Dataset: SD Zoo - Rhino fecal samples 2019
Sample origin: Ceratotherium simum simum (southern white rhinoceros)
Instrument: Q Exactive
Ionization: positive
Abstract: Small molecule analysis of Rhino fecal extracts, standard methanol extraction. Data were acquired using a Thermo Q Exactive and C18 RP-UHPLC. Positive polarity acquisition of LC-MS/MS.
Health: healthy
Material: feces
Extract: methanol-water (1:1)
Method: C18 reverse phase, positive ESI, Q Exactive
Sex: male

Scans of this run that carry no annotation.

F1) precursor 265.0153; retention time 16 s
STRONG (above 20% of base peak)	112.8956 82.9450 122.0713 80.9480 218.9835
MEDIUM (5-20%)	196.8778 242.9601 150.0062 134.0322 122.9244
WEAK (below 5%)	144.0479 98.9749 148.0478 220.0754 166.9756 219.9859 244.1556 223.1079 92.9597 166.0723 83.9489 72.9844

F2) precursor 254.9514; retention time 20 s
STRONG (above 20% of base peak)	254.9514 236.9410
MEDIUM (5-20%)	237.9409
WEAK (below 5%)	236.9185 156.9749 110.0712 101.0598 149.8696 129.9687 85.0289

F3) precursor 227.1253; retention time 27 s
STRONG (above 20% of base peak)	227.1233
MEDIUM (5-20%)	167.0698 84.0808 209.1292 115.0862 70.0653 168.0639 154.0860
WEAK (below 5%)	66.9485 52.0584

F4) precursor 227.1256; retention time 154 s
STRONG (above 20% of base peak)	227.1252 90.9766
MEDIUM (5-20%)	115.1507 225.0742 53.9364

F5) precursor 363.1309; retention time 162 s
STRONG (above 20% of base peak)	363.1332
MEDIUM (5-20%)	102.0851 100.0193 50.9193 73.9302

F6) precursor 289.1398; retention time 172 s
STRONG (above 20% of base peak)	289.1389 90.9767
MEDIUM (5-20%)	62.9820 159.0796 123.0442 52.0704

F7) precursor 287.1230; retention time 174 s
STRONG (above 20% of base peak)	287.1226 62.9822
WEAK (below 5%)	61.0709 53.9547 63.0290

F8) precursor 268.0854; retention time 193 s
STRONG (above 20% of base peak)	245.0696 263.0801 227.0589 107.0490
MEDIUM (5-20%)	221.0957 145.0647 189.0430 209.0481 246.0723
WEAK (below 5%)	171.0320 249.0908 222.1004 123.0435 250.0950 228.0621 147.0435 108.0523 264.0861 107.0853 239.1061 209.0784

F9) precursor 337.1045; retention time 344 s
STRONG (above 20% of base peak)	337.1041
WEAK (below 5%)	64.9778 314.0382

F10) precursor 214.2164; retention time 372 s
STRONG (above 20% of base peak)	214.2165
MEDIUM (5-20%)	84.9597 176.9387 204.9332 102.0913 166.9833 97.0642 82.0297 160.8392
WEAK (below 5%)	55.0545 63.9173 59.9281

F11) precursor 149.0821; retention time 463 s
STRONG (above 20% of base peak)	149.0820 121.0282
MEDIUM (5-20%)	107.0856 121.1010 93.0699 67.9353 126.9717 91.0541 140.9512

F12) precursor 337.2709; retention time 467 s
STRONG (above 20% of base peak)	337.2709
MEDIUM (5-20%)	64.9777 123.0417 235.0942 85.1012
WEAK (below 5%)	168.8695 57.0702

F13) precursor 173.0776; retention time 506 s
STRONG (above 20% of base peak)	173.0791
MEDIUM (5-20%)	131.0849 145.1019 72.9702 125.0620

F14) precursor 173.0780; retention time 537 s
STRONG (above 20% of base peak)	173.0793
MEDIUM (5-20%)	147.0909 86.8737
WEAK (below 5%)	77.9397

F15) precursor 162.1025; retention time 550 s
STRONG (above 20% of base peak)	162.1023
MEDIUM (5-20%)	145.1013 69.0851
